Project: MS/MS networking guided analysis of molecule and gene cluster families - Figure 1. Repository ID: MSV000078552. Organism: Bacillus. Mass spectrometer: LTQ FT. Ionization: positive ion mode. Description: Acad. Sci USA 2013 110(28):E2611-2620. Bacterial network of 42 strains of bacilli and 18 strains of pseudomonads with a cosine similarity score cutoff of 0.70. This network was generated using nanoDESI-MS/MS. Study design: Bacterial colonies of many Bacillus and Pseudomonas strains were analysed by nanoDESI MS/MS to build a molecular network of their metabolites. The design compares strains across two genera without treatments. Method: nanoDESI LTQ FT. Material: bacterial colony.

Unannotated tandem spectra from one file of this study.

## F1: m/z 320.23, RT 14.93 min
204.1546 [5591]; 205.2291 [748]; 206.1963 [967]; 229.2301 [2047]; 230.1709 [1013]; 231.1376 [1346]; 245.1822 [854]; 260.3265 [927]; 261.1980 [2859]; 273.0737 [955]; 274.2303 [2081]; 275.2738 [1007]; 301.1794 [10000]; 302.2083 [5771]; 303.2017 [4424]; 310.0880 [1185]; 310.9077 [1329]; 312.0530 [773]

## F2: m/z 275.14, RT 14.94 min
154.1900 [1450]; 157.1324 [1140]; 175.0713 [3198]; 184.1382 [849]; 185.1927 [980]; 212.1390 [997]; 214.2206 [912]; 215.2251 [1356]; 228.1525 [872]; 230.2297 [940]; 238.1235 [1978]; 239.2139 [1772]; 256.1440 [10000]; 257.1604 [8481]; 258.1616 [2263]; 259.2017 [1412]; 265.1139 [1843]; 265.9343 [2554]

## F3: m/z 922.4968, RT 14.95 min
481.1299 [1002]; 609.2739 [2676]; 610.4270 [1129]; 623.3318 [3789]; 624.4683 [1379]; 718.3639 [1259]; 789.4630 [2350]; 792.4794 [1696]; 793.4983 [972]; 842.5233 [1083]; 875.6989 [1068]; 876.5929 [2285]; 877.4777 [1500]; 893.0470 [1074]; 902.6271 [3079]; 903.5112 [6831]; 904.4836 [10000]; 905.4979 [2583]

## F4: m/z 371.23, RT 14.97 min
147.1940 [2498]; 189.9577 [2827]; 208.0000 [2166]; 240.2945 [2603]; 241.2423 [2048]; 254.3126 [5869]; 255.1976 [1711]; 271.2265 [1953]; 281.2953 [2064]; 324.2947 [2024]; 326.1672 [2223]; 352.1812 [9268]; 353.2093 [10000]; 354.2281 [7266]; 355.2293 [1906]; 361.1392 [3157]; 362.0711 [3362]; 363.1377 [1670]

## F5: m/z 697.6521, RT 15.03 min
356.2191 [1793]; 527.2332 [3296]; 528.2686 [2155]; 543.2581 [2074]; 609.1281 [1891]; 640.7354 [1871]; 641.5046 [4714]; 642.5288 [1877]; 654.4933 [2976]; 655.4700 [10000]; 656.4910 [4128]; 657.4855 [2013]; 680.2905 [9321]; 681.3783 [9790]; 682.3406 [6045]; 683.4041 [1682]; 689.1101 [2316]; 690.2060 [2622]

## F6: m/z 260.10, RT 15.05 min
84.1009 [2191]; 127.0229 [1204]; 129.0871 [7529]; 144.1808 [1240]; 147.0737 [3760]; 185.0783 [576]; 197.1954 [746]; 198.1376 [682]; 200.2074 [721]; 213.1412 [6328]; 214.2120 [1770]; 215.2013 [1366]; 223.0492 [1021]; 224.2566 [934]; 241.1382 [3931]; 242.1626 [10000]; 243.2270 [6792]; 251.2172 [1157]

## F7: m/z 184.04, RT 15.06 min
112.1473 [202]; 127.1190 [436]; 137.1231 [1141]; 138.1850 [1400]; 139.1390 [459]; 140.0890 [2253]; 141.0344 [217]; 141.9877 [754]; 147.1359 [499]; 153.0797 [428]; 155.2043 [803]; 156.1989 [1203]; 162.9950 [305]; 163.9763 [201]; 165.0869 [4729]; 166.0719 [10000]; 167.1500 [1554]; 175.1113 [627]

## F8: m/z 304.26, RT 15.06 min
158.1832 [710]; 175.2012 [1824]; 213.1429 [941]; 214.1300 [464]; 240.2336 [721]; 243.1393 [584]; 244.1442 [1421]; 245.2485 [4265]; 246.2572 [924]; 257.1656 [571]; 259.1916 [737]; 260.2451 [833]; 262.2845 [612]; 268.2895 [769]; 285.1684 [10000]; 286.1881 [4285]; 287.2366 [5537]; 288.3075 [1012]

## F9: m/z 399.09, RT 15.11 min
229.1641 [4749]; 250.1161 [7979]; 251.0855 [1486]; 265.1574 [5898]; 286.2084 [2323]; 298.0509 [4238]; 299.1694 [1809]; 308.1506 [2339]; 309.2374 [2795]; 353.1951 [1884]; 354.2427 [2145]; 363.1820 [1577]; 380.2741 [9487]; 381.2762 [10000]; 382.2834 [4382]; 389.0734 [2078]; 390.0107 [4546]; 390.8049 [1630]

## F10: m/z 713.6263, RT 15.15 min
373.1961 [2374]; 486.8918 [2369]; 527.2560 [7275]; 528.2908 [2428]; 544.4187 [2542]; 595.4429 [2155]; 600.7024 [2334]; 657.3336 [2407]; 668.6199 [2094]; 670.2556 [3530]; 671.3824 [4214]; 678.3668 [2059]; 679.3693 [2250]; 696.4164 [8511]; 697.3324 [10000]; 698.3973 [7534]; 699.5848 [3279]; 705.1346 [2144]

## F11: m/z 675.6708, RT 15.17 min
303.3311 [344]; 322.3802 [510]; 338.3643 [9946]; 339.3823 [10000]; 425.4440 [225]; 434.0946 [212]; 535.4434 [1033]; 586.6328 [210]; 587.5007 [223]; 596.4459 [268]; 630.9810 [334]; 658.3606 [275]; 659.2396 [583]

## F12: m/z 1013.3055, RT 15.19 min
509.2911 [1627]; 510.3480 [2479]; 527.3333 [1055]; 672.2798 [2605]; 673.3560 [1519]; 689.2524 [3887]; 690.3467 [3062]; 691.3722 [2228]; 834.2985 [3584]; 851.3241 [2211]; 852.3959 [6543]; 853.4056 [1765]; 947.4252 [1318]; 954.2926 [10000]; 955.1620 [1793]; 955.7789 [2678]; 996.3650 [1908]; 997.6293 [1085]

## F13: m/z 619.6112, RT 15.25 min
320.3561 [1042]; 456.2295 [2783]; 457.3322 [1520]; 488.4678 [885]; 490.4377 [840]; 498.3034 [1147]; 529.2317 [1858]; 545.4307 [854]; 557.9540 [1307]; 559.2278 [4058]; 560.3149 [2169]; 574.4498 [1638]; 582.4114 [2979]; 600.2705 [10000]; 601.3033 [5317]; 602.3323 [2189]; 607.1239 [873]; 609.6267 [1552]

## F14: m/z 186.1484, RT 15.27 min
70.0799 [223]; 106.0713 [248]; 113.0793 [381]; 138.0888 [402]; 141.1520 [205]; 142.1695 [484]; 158.0680 [284]; 167.0479 [3267]; 168.0314 [10000]; 169.1959 [3665]

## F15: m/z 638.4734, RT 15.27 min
469.4286 [1004]; 475.3336 [1797]; 476.3282 [1853]; 491.3116 [1179]; 506.2643 [1503]; 509.3316 [1219]; 522.4294 [1459]; 524.4049 [1009]; 547.2708 [1054]; 591.2587 [886]; 592.4301 [1032]; 593.1879 [1970]; 594.2462 [2507]; 601.3671 [1144]; 602.2883 [1429]; 619.3168 [10000]; 620.2786 [7432]; 621.2860 [2644]

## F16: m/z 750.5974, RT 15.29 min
246.0950 [7563]; 408.1880 [2157]; 588.4084 [2037]; 622.3749 [1956]; 630.1218 [5454]; 631.2033 [3311]; 660.2028 [2397]; 689.2784 [2374]; 690.0583 [6890]; 691.2097 [2048]; 705.3193 [2256]; 706.3911 [2537]; 707.3999 [2144]; 714.4178 [2595]; 715.3524 [2075]; 731.5458 [7896]; 732.5211 [10000]; 733.4347 [7422]

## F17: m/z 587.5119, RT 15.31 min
416.2961 [1414]; 424.2900 [1271]; 425.2329 [2190]; 439.3559 [1415]; 458.2016 [2522]; 466.3436 [1494]; 467.3029 [1593]; 472.2575 [1774]; 473.3534 [1609]; 527.0729 [1554]; 542.4456 [1715]; 543.3129 [2281]; 551.2948 [1587]; 557.3917 [1312]; 568.2926 [8188]; 569.2340 [10000]; 570.2739 [4429]; 578.7141 [1260]

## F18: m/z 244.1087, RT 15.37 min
112.1066 [1912]; 115.0518 [268]; 129.0889 [701]; 148.0373 [416]; 167.1410 [413]; 171.1377 [403]; 181.1886 [402]; 184.2344 [1133]; 185.0972 [622]; 186.2212 [464]; 200.1949 [249]; 203.1978 [622]; 209.1485 [786]; 223.2012 [257]; 225.0761 [3774]; 226.2785 [10000]; 227.2347 [5225]

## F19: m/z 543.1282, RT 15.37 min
354.1904 [1870]; 355.1741 [1422]; 363.0192 [4219]; 381.2353 [5728]; 382.2381 [2463]; 413.4211 [1550]; 414.3781 [1545]; 415.3411 [2329]; 429.2667 [1310]; 483.1427 [2285]; 498.3273 [1663]; 499.5089 [1517]; 523.7220 [1722]; 524.4830 [9126]; 525.3974 [10000]; 526.1972 [2952]; 533.6041 [2231]; 535.3443 [1324]

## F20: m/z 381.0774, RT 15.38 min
140.1411 [878]; 233.2059 [3823]; 241.8971 [944]; 248.1222 [1669]; 249.2792 [2048]; 250.1538 [967]; 262.0328 [1196]; 263.2239 [1299]; 264.3144 [1063]; 292.0854 [1261]; 296.3069 [844]; 311.0949 [789]; 319.3895 [789]; 320.1296 [995]; 362.1168 [2296]; 363.3003 [10000]; 364.1998 [1953]; 372.1869 [1713]

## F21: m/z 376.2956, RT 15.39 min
213.2245 [1185]; 214.1215 [1444]; 226.2006 [1144]; 228.1201 [1042]; 230.1737 [2551]; 244.2563 [1670]; 246.1610 [1453]; 249.1025 [1534]; 258.2979 [3083]; 260.2429 [1454]; 285.1534 [3181]; 315.2761 [1318]; 330.1939 [1340]; 331.2919 [1202]; 345.2691 [2150]; 357.1715 [10000]; 358.1869 [8198]; 359.1642 [5913]

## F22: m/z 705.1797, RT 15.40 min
361.9850 [9014]; 363.0571 [4146]; 517.2773 [3259]; 525.2145 [3408]; 543.2174 [7690]; 558.2803 [3372]; 576.3420 [3096]; 582.2754 [2507]; 585.1374 [3340]; 591.4670 [2593]; 621.3148 [7793]; 630.7921 [2996]; 645.2623 [5820]; 660.3830 [2876]; 685.2755 [3003]; 686.4429 [8140]; 687.2700 [10000]; 688.3323 [7983]

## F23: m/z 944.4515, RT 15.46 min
450.3028 [953]; 670.4639 [1575]; 770.5154 [3154]; 771.5713 [1127]; 798.5050 [3049]; 799.4943 [1368]; 816.4552 [6401]; 817.5220 [2041]; 882.5494 [1810]; 883.5497 [1399]; 898.8494 [1002]; 899.5709 [5522]; 900.5173 [10000]; 901.5195 [2805]; 914.5386 [1479]; 926.5167 [6514]; 927.4807 [8799]; 928.5187 [2625]

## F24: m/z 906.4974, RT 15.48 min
335.1659 [405]; 412.3339 [734]; 463.3101 [580]; 464.2541 [832]; 481.3037 [1381]; 552.3939 [452]; 591.3450 [556]; 592.3012 [1410]; 609.3494 [10000]; 610.3667 [535]; 632.3822 [1409]; 760.5133 [554]; 778.5168 [451]; 861.5505 [688]; 870.5797 [761]; 871.5377 [445]; 888.4514 [4365]; 889.4781 [3625]

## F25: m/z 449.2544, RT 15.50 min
223.0650 [3801]; 228.2171 [832]; 244.1315 [1295]; 262.1005 [1963]; 288.2317 [720]; 314.1959 [1050]; 330.3069 [1131]; 332.2831 [10000]; 359.2580 [851]; 365.2201 [1100]; 381.0737 [3618]; 403.1785 [6680]; 404.2027 [583]; 414.4197 [1116]; 430.1594 [1837]; 431.1694 [3694]; 432.2223 [2151]; 440.4035 [695]

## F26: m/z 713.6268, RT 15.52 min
208.0435 [4565]; 370.0657 [3506]; 524.1562 [2023]; 527.1912 [8438]; 543.2682 [7788]; 544.2194 [1924]; 566.2571 [1685]; 584.3000 [2627]; 592.2312 [1633]; 595.3923 [1641]; 598.3424 [1765]; 622.1772 [3931]; 668.2001 [1672]; 669.3292 [2913]; 670.4424 [1990]; 694.3029 [5171]; 695.4370 [10000]; 696.3918 [4829]

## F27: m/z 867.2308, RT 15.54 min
362.0963 [1581]; 524.2606 [1567]; 543.0773 [2751]; 544.2596 [1519]; 568.5236 [1694]; 687.3141 [3862]; 705.3926 [6084]; 706.3449 [2249]; 775.8760 [1700]; 777.3375 [1144]; 806.2050 [1315]; 807.2611 [10000]; 808.3582 [1993]; 822.4551 [1283]; 847.6583 [3228]; 848.6093 [5347]; 849.4807 [3059]; 850.2952 [1440]

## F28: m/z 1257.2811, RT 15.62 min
705.9912 [2703]; 785.4910 [3164]; 822.8693 [4041]; 850.6412 [3601]; 947.2952 [10000]; 949.3284 [5024]; 958.2471 [3623]; 982.9836 [3667]; 1029.2175 [9380]; 1066.2133 [3325]; 1082.5260 [5254]; 1116.1210 [3542]; 1138.0334 [2817]; 1166.3258 [2673]; 1167.6034 [4370]; 1219.1390 [2678]; 1235.5920 [3796]; 1239.4746 [6094]

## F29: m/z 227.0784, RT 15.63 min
166.0536 [459]; 169.1902 [838]; 182.0311 [3120]; 183.1987 [215]; 207.9784 [306]; 209.1064 [10000]; 210.2082 [1842]; 211.1355 [919]

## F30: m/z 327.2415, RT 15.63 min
140.0704 [389]; 156.1334 [617]; 206.1661 [10000]; 213.2335 [201]; 226.1188 [552]; 267.1765 [275]; 283.2736 [207]; 308.2072 [918]; 309.2115 [731]; 310.2468 [718]

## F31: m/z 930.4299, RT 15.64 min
654.4424 [2266]; 754.5151 [2637]; 756.4979 [2646]; 782.4722 [3008]; 784.4583 [3142]; 800.5117 [4873]; 801.6355 [3586]; 802.5343 [4956]; 867.4940 [2148]; 868.4675 [2115]; 883.5138 [4761]; 884.5724 [8730]; 885.5098 [8628]; 886.5159 [7710]; 910.5531 [5913]; 911.5232 [10000]; 912.4822 [9092]; 913.4844 [8208]

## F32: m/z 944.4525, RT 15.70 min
670.5051 [1340]; 770.5330 [2832]; 798.4415 [2954]; 799.4563 [1782]; 816.4995 [5620]; 817.5237 [2837]; 818.5195 [1346]; 882.5630 [1880]; 883.4940 [1561]; 899.5665 [4731]; 900.5226 [10000]; 901.4821 [4597]; 902.5120 [1932]; 914.4967 [1364]; 926.5596 [5903]; 927.4917 [9639]; 928.4790 [4751]; 929.4613 [2032]

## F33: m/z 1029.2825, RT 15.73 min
525.3758 [317]; 543.1293 [229]; 687.3323 [542]; 705.3383 [2177]; 706.3101 [329]; 849.4192 [2126]; 867.2146 [6650]; 868.1581 [1147]; 909.2878 [1006]; 938.1907 [245]; 968.6473 [1958]; 969.2781 [10000]; 970.2596 [3511]; 984.3801 [232]; 1006.2336 [369]; 1010.4608 [681]; 1011.3792 [1655]; 1012.3542 [459]

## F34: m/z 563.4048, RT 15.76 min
293.1558 [1320]; 416.2591 [1577]; 433.1999 [1882]; 434.1324 [1611]; 446.3683 [1354]; 447.4070 [1245]; 448.5091 [2152]; 472.1929 [1199]; 487.2939 [1083]; 500.3166 [1164]; 518.3396 [1289]; 519.3229 [3042]; 527.1000 [2654]; 544.2498 [7119]; 545.2959 [10000]; 546.2239 [4177]; 553.3940 [1389]; 554.5151 [1763]

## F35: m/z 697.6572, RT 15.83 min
527.1158 [10000]; 528.2532 [1855]; 543.2370 [1460]; 550.3098 [1160]; 564.6587 [1129]; 565.4291 [1525]; 566.3624 [1151]; 568.2384 [1199]; 622.5109 [1226]; 639.3423 [1202]; 641.3976 [1285]; 653.5458 [3738]; 660.1757 [1415]; 661.4123 [1295]; 678.3518 [5039]; 679.3514 [6270]; 680.2936 [5186]; 681.3550 [1196]

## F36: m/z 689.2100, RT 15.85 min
346.0216 [289]; 347.2095 [4036]; 348.2056 [385]; 365.1531 [2734]; 366.2136 [486]; 467.2884 [863]; 509.2640 [8086]; 510.3331 [1451]; 527.2241 [10000]; 528.2161 [2034]; 569.2291 [586]; 622.3334 [316]; 629.2528 [5957]; 630.3157 [1462]; 645.3871 [323]; 670.6058 [643]; 671.3024 [1738]; 672.2588 [916]

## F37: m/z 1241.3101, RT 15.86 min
429.2060 [1205]; 691.3059 [1119]; 692.2906 [348]; 763.3220 [528]; 835.3257 [10000]; 836.2690 [3225]; 1097.2867 [812]; 1098.2983 [369]; 1169.2920 [661]; 1170.3464 [264]

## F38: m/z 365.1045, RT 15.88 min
185.0910 [823]; 203.1419 [8364]; 204.1794 [463]; 232.9995 [281]; 245.1432 [248]; 246.1290 [576]; 247.2137 [325]; 274.1958 [587]; 275.1957 [635]; 305.1399 [6011]; 306.2800 [856]; 317.1472 [392]; 318.1348 [205]; 320.1823 [251]; 346.1096 [1093]; 347.1638 [10000]; 348.2645 [1470]; 355.3625 [457]

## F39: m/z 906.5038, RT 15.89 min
335.2291 [419]; 412.3226 [626]; 463.3632 [461]; 464.3141 [988]; 481.3075 [1289]; 591.4128 [423]; 592.3281 [1142]; 609.3057 [10000]; 610.3551 [3132]; 611.3574 [483]; 632.4259 [1202]; 633.4180 [482]; 861.4874 [438]; 870.5417 [634]; 871.5170 [639]; 888.5443 [2905]; 889.4933 [4197]; 890.4431 [1815]

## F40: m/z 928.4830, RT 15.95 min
434.3095 [1107]; 626.4757 [1611]; 654.4391 [2915]; 754.4917 [3330]; 782.4586 [4084]; 783.5034 [1054]; 800.4847 [6602]; 801.5380 [1133]; 866.5485 [2294]; 867.4919 [1362]; 883.5817 [6313]; 884.5297 [8735]; 885.5961 [1138]; 892.5165 [1053]; 898.4850 [1373]; 910.5657 [7627]; 911.5133 [10000]; 912.4652 [1143]

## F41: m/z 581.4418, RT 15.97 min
418.2303 [1803]; 450.2424 [1545]; 451.2241 [2015]; 453.2398 [1625]; 465.1023 [2042]; 467.2644 [1763]; 468.3483 [1917]; 490.3687 [1543]; 536.2693 [1987]; 537.2208 [2439]; 538.2491 [2196]; 539.4583 [1592]; 545.3525 [2279]; 562.2803 [8701]; 563.2363 [10000]; 564.3033 [7427]; 565.3171 [2219]; 571.6484 [1918]

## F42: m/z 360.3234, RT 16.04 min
147.1181 [1647]; 213.0152 [1775]; 227.2610 [1464]; 228.2157 [2004]; 229.2223 [1125]; 239.2605 [1101]; 244.0962 [2252]; 246.1675 [2057]; 269.1418 [2137]; 271.2766 [1299]; 299.3096 [2067]; 313.2050 [1094]; 315.1380 [1582]; 324.3956 [1366]; 341.1898 [10000]; 342.2364 [6577]; 343.1515 [3279]; 350.2961 [1635]

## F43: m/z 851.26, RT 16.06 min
347.1705 [1627]; 365.2581 [776]; 467.2297 [696]; 509.2103 [5083]; 527.2558 [5391]; 528.3639 [521]; 552.2452 [1658]; 629.3000 [776]; 671.2794 [6523]; 672.3220 [551]; 689.2614 [9961]; 690.2736 [640]; 731.2748 [978]; 791.2937 [10000]; 792.3324 [1145]; 831.4700 [685]; 832.6624 [993]; 833.3995 [974]

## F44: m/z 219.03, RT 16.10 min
84.0890 [603]; 122.1302 [1017]; 129.0871 [3362]; 130.0712 [364]; 132.0009 [463]; 138.1767 [380]; 151.1621 [1589]; 155.1675 [702]; 159.0945 [573]; 173.0102 [4309]; 174.0208 [1776]; 175.1150 [4199]; 176.1209 [1193]; 182.0548 [616]; 200.1247 [7998]; 201.1970 [10000]; 202.1973 [1091]; 210.2448 [452]

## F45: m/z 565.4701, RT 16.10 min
402.3493 [1298]; 416.9660 [1387]; 434.3543 [1088]; 436.3987 [2090]; 444.3902 [1102]; 449.3587 [2307]; 450.2483 [1228]; 451.2948 [1383]; 503.9731 [1783]; 520.4048 [2142]; 522.2421 [1048]; 528.3422 [1133]; 529.4718 [1170]; 534.2948 [1088]; 546.2041 [10000]; 547.2045 [4666]; 548.3362 [2084]; 555.4996 [2142]

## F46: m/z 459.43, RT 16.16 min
177.0785 [1453]; 257.1588 [1666]; 284.2166 [1667]; 296.2894 [1902]; 316.1611 [1486]; 316.7744 [4189]; 321.2003 [1415]; 327.3279 [1361]; 330.2106 [1498]; 345.2715 [2756]; 385.4511 [1364]; 399.4105 [4143]; 422.2644 [1497]; 435.8179 [6387]; 440.3613 [10000]; 441.2175 [6846]; 442.1868 [3264]; 450.4087 [5908]

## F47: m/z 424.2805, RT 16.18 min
237.0392 [10000]; 265.1574 [2218]; 266.1495 [3716]; 282.2618 [1364]; 295.2365 [952]; 310.1818 [1947]; 334.1630 [1741]; 365.2726 [1481]; 366.4000 [763]; 378.2828 [830]; 379.2503 [825]; 387.2255 [1605]; 388.3121 [1166]; 405.2386 [4688]; 406.2092 [5967]; 407.2378 [3286]; 415.0906 [1632]; 415.8875 [992]

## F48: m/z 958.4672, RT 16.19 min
684.4526 [1777]; 768.6334 [1113]; 784.4703 [3381]; 812.3621 [4587]; 813.4481 [1368]; 830.4314 [7495]; 831.5068 [1582]; 896.5499 [1494]; 912.7444 [2258]; 913.6479 [6445]; 914.5510 [9097]; 915.5375 [1565]; 928.5055 [2031]; 938.4908 [1606]; 939.5330 [2915]; 940.5142 [7695]; 941.5010 [10000]; 942.5857 [1935]

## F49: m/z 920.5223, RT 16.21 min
481.2968 [1148]; 609.2737 [3123]; 623.3428 [3528]; 746.5785 [1646]; 774.4495 [2920]; 791.7788 [1121]; 792.4656 [6094]; 858.5421 [1665]; 874.5271 [995]; 875.4597 [6162]; 876.4862 [6240]; 877.5763 [984]; 885.5839 [994]; 890.5251 [1036]; 901.6737 [1868]; 902.5663 [8110]; 903.4852 [10000]; 904.5480 [2117]

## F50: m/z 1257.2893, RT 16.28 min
620.1331 [5518]; 691.1934 [3281]; 835.2257 [10000]; 836.0709 [3088]; 851.1608 [8115]; 852.1937 [6265]; 853.3462 [4038]; 936.5980 [3562]; 947.3423 [3010]; 1013.2366 [3621]; 1016.7662 [3123]; 1018.9187 [3274]; 1097.4144 [3555]; 1159.3901 [3018]; 1196.6260 [4128]; 1202.1340 [4302]; 1216.0728 [3633]; 1240.5533 [3145]

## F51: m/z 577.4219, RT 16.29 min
235.0758 [1842]; 396.4067 [1603]; 415.3287 [1436]; 447.4903 [1710]; 457.3077 [1758]; 461.3694 [1501]; 463.2886 [1588]; 487.1542 [1686]; 517.1530 [1627]; 532.1457 [2922]; 533.3848 [2194]; 541.2356 [1747]; 558.2303 [9609]; 559.2419 [10000]; 560.2782 [4739]; 561.3622 [1891]; 567.6776 [3943]; 568.5273 [2393]

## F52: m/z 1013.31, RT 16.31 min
347.1754 [928]; 467.3563 [389]; 509.2657 [2991]; 527.2120 [2393]; 629.2068 [637]; 671.2490 [3962]; 672.3707 [505]; 689.2565 [5693]; 690.2844 [1147]; 791.3024 [793]; 833.2733 [4421]; 834.3917 [856]; 851.3053 [8706]; 852.3282 [1704]; 893.2810 [1066]; 953.2854 [10000]; 954.4015 [2695]; 995.3722 [928]

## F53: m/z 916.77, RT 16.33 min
741.6837 [1768]; 742.5105 [1512]; 769.4132 [2749]; 770.4160 [2035]; 787.4979 [4741]; 788.3954 [3516]; 789.5038 [1820]; 853.4642 [2076]; 854.3721 [2051]; 870.6671 [6455]; 871.5408 [9009]; 872.4449 [6431]; 873.4498 [2343]; 880.4547 [1442]; 897.6469 [8096]; 898.5629 [10000]; 899.4763 [7031]; 900.4843 [1761]

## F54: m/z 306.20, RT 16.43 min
140.0739 [1166]; 162.1762 [2107]; 174.1734 [1423]; 176.2167 [1438]; 204.2334 [1183]; 219.1796 [1354]; 245.2418 [3137]; 246.1766 [3403]; 259.1490 [1383]; 260.1196 [1213]; 261.1339 [1509]; 262.1604 [3667]; 263.2279 [1226]; 287.1402 [9873]; 288.2081 [10000]; 289.1329 [2020]; 290.8065 [2510]; 299.8080 [2412]

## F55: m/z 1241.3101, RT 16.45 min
429.2695 [1171]; 430.2691 [279]; 691.2413 [1133]; 692.2390 [563]; 763.1584 [464]; 764.2607 [239]; 835.2297 [10000]; 836.2284 [5840]; 837.2277 [1732]; 838.3131 [330]; 1097.2218 [671]; 1098.2786 [565]; 1099.2815 [214]; 1169.2509 [444]; 1170.3151 [457]

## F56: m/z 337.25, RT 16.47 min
175.1419 [2242]; 204.1821 [2412]; 205.0943 [1523]; 206.2501 [1649]; 221.1269 [1620]; 239.2156 [1614]; 246.0942 [3025]; 257.2668 [2075]; 276.1862 [3079]; 277.1594 [2915]; 279.2840 [1875]; 292.2462 [2549]; 294.1755 [1305]; 301.2372 [1477]; 318.1302 [7456]; 319.1883 [10000]; 320.1862 [8804]; 321.3877 [4785]

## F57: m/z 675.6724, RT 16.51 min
338.3964 [5381]; 467.2924 [1637]; 512.4004 [1549]; 513.4023 [1841]; 527.1753 [2228]; 528.4120 [1708]; 533.5402 [1654]; 545.4487 [1665]; 557.3546 [1559]; 561.2648 [1843]; 612.4766 [1715]; 630.4064 [1962]; 631.3263 [2639]; 632.3868 [1598]; 639.3922 [1936]; 656.2686 [8540]; 657.3233 [10000]; 658.2661 [5142]

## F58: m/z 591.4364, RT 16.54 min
250.0416 [1411]; 430.3331 [1860]; 431.3776 [1351]; 446.1695 [1987]; 464.2922 [1428]; 465.2196 [1866]; 480.4138 [1400]; 509.3065 [1508]; 548.3632 [1593]; 549.3359 [1295]; 556.4141 [1459]; 557.2955 [2009]; 563.2500 [1604]; 574.3420 [10000]; 575.3384 [9814]; 576.3035 [2651]; 583.5696 [2463]; 584.5536 [2710]

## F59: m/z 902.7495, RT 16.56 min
627.4491 [1610]; 631.4320 [1857]; 659.3186 [1479]; 727.6301 [1796]; 755.4132 [1835]; 756.4266 [1628]; 773.4711 [3669]; 774.4832 [2009]; 830.4117 [1447]; 839.6323 [1816]; 856.4755 [2859]; 857.4613 [8789]; 858.5155 [2064]; 859.5363 [1658]; 866.5106 [1667]; 883.4662 [10000]; 884.5027 [9453]; 885.5934 [5239]

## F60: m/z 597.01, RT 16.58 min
426.3773 [2446]; 434.2584 [2479]; 435.4272 [1575]; 450.2721 [1730]; 464.2225 [1324]; 468.3312 [1974]; 481.1834 [2705]; 482.2520 [1406]; 515.0309 [3391]; 516.0890 [1323]; 537.4589 [1454]; 552.2251 [1841]; 553.3365 [2075]; 578.2335 [10000]; 579.2711 [8950]; 580.2451 [3020]; 587.0821 [3669]; 588.0484 [1715]

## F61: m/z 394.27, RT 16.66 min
262.0811 [1620]; 280.2007 [1576]; 281.1837 [1700]; 282.2633 [2219]; 304.1073 [2393]; 305.2117 [2791]; 333.1104 [1685]; 347.2054 [1364]; 348.3423 [2424]; 349.2575 [3086]; 350.2609 [2482]; 351.2851 [1953]; 358.2269 [2502]; 375.2352 [6797]; 376.2153 [8667]; 377.1659 [10000]; 378.2307 [3662]; 386.4140 [1500]
